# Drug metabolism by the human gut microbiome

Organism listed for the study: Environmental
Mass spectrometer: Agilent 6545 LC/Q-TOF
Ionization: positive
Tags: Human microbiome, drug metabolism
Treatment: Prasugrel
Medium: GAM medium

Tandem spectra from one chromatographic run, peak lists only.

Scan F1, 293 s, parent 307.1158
135.0154 100
193.0051 80
102.9963 77
145.0748 70
153.9965 68
136.0857 67
151.0470 67
150.0466 66
189.9937 62
161.9871 59
111.9621 54
202.0175 53
125.0149 52
100.0756 51
152.9947 43
157.9885 40
169.1307 39
166.9708 38
186.8284 35
188.0886 32
138.9563 31
111.0091 30
120.8839 30
170.0096 29
125.9354 28
194.0722 28
107.0442 27
141.1042 26

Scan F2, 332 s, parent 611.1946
317.0918 100
253.0934 53
226.0695 11
318.0942 5
254.0991 5

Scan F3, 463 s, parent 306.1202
198.1096 100
131.0609 96
169.0757 90
104.0502 85
144.0810 85
108.0659 81
122.0815 78
121.0357 74
198.8315 72
184.1416 72
228.1727 69
110.0772 67
206.0912 66
167.0564 66
103.0522 64
128.0588 64
129.0493 62
171.0671 62
261.1052 62
144.0434 60
110.0583 59
134.0707 59
290.0502 57
161.1081 57
158.0930 53
148.0574 53
217.1681 51
245.1031 50

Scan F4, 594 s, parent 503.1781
298.0881 100
177.0697 37
149.0749 22
206.0959 15
238.0670 14
130.0641 11
174.0358 9
299.0904 6
239.0740 6
149.0385 5
266.0616 5
135.0595 4
109.0440 2
141.0355 2

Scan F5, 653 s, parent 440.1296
149.0751 100
177.0701 87
149.0386 21
135.0596 18
109.0439 18
206.0962 13
129.0689 5
178.0734 4
150.0780 4
147.0590 3
176.0859 2

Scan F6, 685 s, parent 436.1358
149.0751 100
177.0702 81
149.0387 19
135.0594 18
109.0441 17
206.0962 12
129.0690 4
178.0735 4
150.0785 3
147.0599 3
176.0855 2

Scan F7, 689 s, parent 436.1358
149.0752 100
177.0699 93
149.0385 22
135.0596 20
109.0441 17
206.0961 11
129.0686 6
150.0781 4
178.0729 3
147.0598 3
176.0858 2

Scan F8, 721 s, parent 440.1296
149.0750 100
177.0699 93
149.0385 19
135.0595 18
109.0440 16
206.0963 12
129.0687 4
178.0732 4
150.0782 4
147.0592 3
176.0858 2

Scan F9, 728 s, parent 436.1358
149.0749 100
177.0697 94
149.0385 22
135.0597 19
109.0439 17
206.0957 12
129.0687 5
178.0735 4
147.0602 4
150.0788 3
176.0855 3
134.0510 2

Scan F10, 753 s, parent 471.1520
206.0950 100
266.0622 35
264.0462 18
238.0670 12
177.0695 11
149.0751 11
265.0755 7
205.0883 7
207.0982 6
129.0564 5
233.1037 4
138.0351 4
135.0597 4
130.0640 4
204.0779 3
149.0387 3
278.0611 2
261.1021 2
267.0662 2
178.0727 2

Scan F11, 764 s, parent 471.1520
206.0952 100
177.0697 98
149.0750 75
266.0622 30
135.0593 17
149.0384 17
264.0460 15
109.0440 10
238.0665 9
265.0766 6
207.0985 6
205.0871 6
129.0566 5
178.0731 5
129.0668 5
138.0357 3
176.0855 3
233.1053 3
150.0783 3
267.0650 2
204.0795 2
130.0639 2
147.0585 2
278.0612 2
261.1009 2

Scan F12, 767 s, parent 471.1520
177.0697 100
206.0952 96
149.0748 82
266.0628 27
135.0596 16
149.0389 15
264.0464 13
109.0442 11
238.0670 7
265.0770 5
205.0873 5
207.0986 5
129.0629 4
178.0732 4
150.0781 3
138.0362 3
176.0854 2
204.0791 2

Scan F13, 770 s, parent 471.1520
206.0953 100
177.0697 100
149.0749 82
266.0629 28
135.0595 17
149.0389 15
264.0465 13
109.0442 10
238.0670 8
265.0776 6
205.0871 5
207.0989 5
129.0626 4
178.0735 4
138.0361 3
176.0854 3
204.0796 3
233.1053 2
150.0781 2

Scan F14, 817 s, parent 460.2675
119.0847 100
135.0795 29
107.0849 20
111.0431 3
120.0883 3
129.0536 3
177.0699 3
149.0748 2

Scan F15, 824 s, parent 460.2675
119.0848 100
135.0795 33
107.0848 24
111.0427 3
120.0876 2
177.0691 2
149.0750 2
129.0533 2

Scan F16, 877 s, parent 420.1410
149.0748 100
177.0697 72
149.0385 20
109.0441 19
135.0596 16
206.0963 7
129.0688 5
150.0782 3
147.0595 3
178.0732 3

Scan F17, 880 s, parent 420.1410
149.0748 100
177.0697 73
149.0385 20
109.0441 18
135.0595 17
206.0959 8
129.0689 5
147.0590 3
178.0730 3
150.0779 3

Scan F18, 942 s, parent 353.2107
109.0451 100
152.0314 53
123.0214 51
163.0578 44
149.0743 40
134.0463 37
152.0165 36
110.0467 35
162.1267 33
150.0397 31
285.8926 31
179.1012 30
135.0571 30
276.0662 29
162.0444 28
111.0222 25
150.1225 22
136.0561 21
210.0840 20
315.0483 18
237.0482 18
171.0908 17
192.0834 17
236.0973 15
202.1301 14
121.1031 14
149.0360 14
193.0692 12

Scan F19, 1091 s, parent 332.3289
240.2639 100
130.0649 18
119.0834 17
149.0801 13
162.0698 12
164.1148 11
163.0513 8
159.0564 7
167.0680 7
263.0986 7
241.2620 5
212.2342 4
317.1061 4
153.0672 3
147.0512 3
191.8526 3
299.1599 3
149.0612 3
222.8961 2

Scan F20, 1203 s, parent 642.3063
206.0962 100
362.0655 36
177.0699 28
149.0750 11
334.0702 10
183.9878 9
207.0979 5
135.0592 3
140.9810 3
363.0668 3
142.9977 2

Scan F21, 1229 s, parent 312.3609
312.3611 100
213.1079 24
142.1567 22
200.0979 20
110.0555 13
296.3260 7
204.7798 3
250.2164 2
101.0193 1

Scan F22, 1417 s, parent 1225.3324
355.0670 100
373.0955 73
431.0846 61
430.0859 58
357.0634 50
432.0837 48
371.0962 43
356.0657 41
223.0647 38
372.1013 38
358.0664 36
506.1036 33
341.0152 31
447.1121 29
429.0871 27
282.0533 23
207.0304 21
284.0457 21
223.0831 21
147.0650 21
505.1024 21
283.0463 21
343.0115 20
281.0478 20
446.1165 18
433.0814 17
268.0005 16
374.0914 16

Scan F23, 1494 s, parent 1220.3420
355.0675 100
371.0986 51
429.0856 48
281.0486 24
445.1147 22
341.0162 18
223.0629 15
221.0830 13
503.1059 12
356.0709 7
415.0323 6
266.9980 6
297.0827 6
147.0645 4
295.0988 4
430.0873 4
369.1207 4
372.0968 3
446.1091 3
504.1011 2

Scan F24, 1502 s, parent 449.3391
187.0729 100
197.0937 84
225.0902 64
199.0771 56
238.0981 51
111.1159 44
171.0834 43
131.0846 41
195.0794 40
197.0592 40
224.0820 39
157.0625 37
185.0939 36
209.0900 30
152.0581 30
183.0786 30
220.0831 28
211.1096 24
141.0674 24
237.0580 24
133.0264 22
147.0415 22
179.0895 21
201.0855 21
265.1178 20
208.0888 20
198.0648 20
225.1245 20
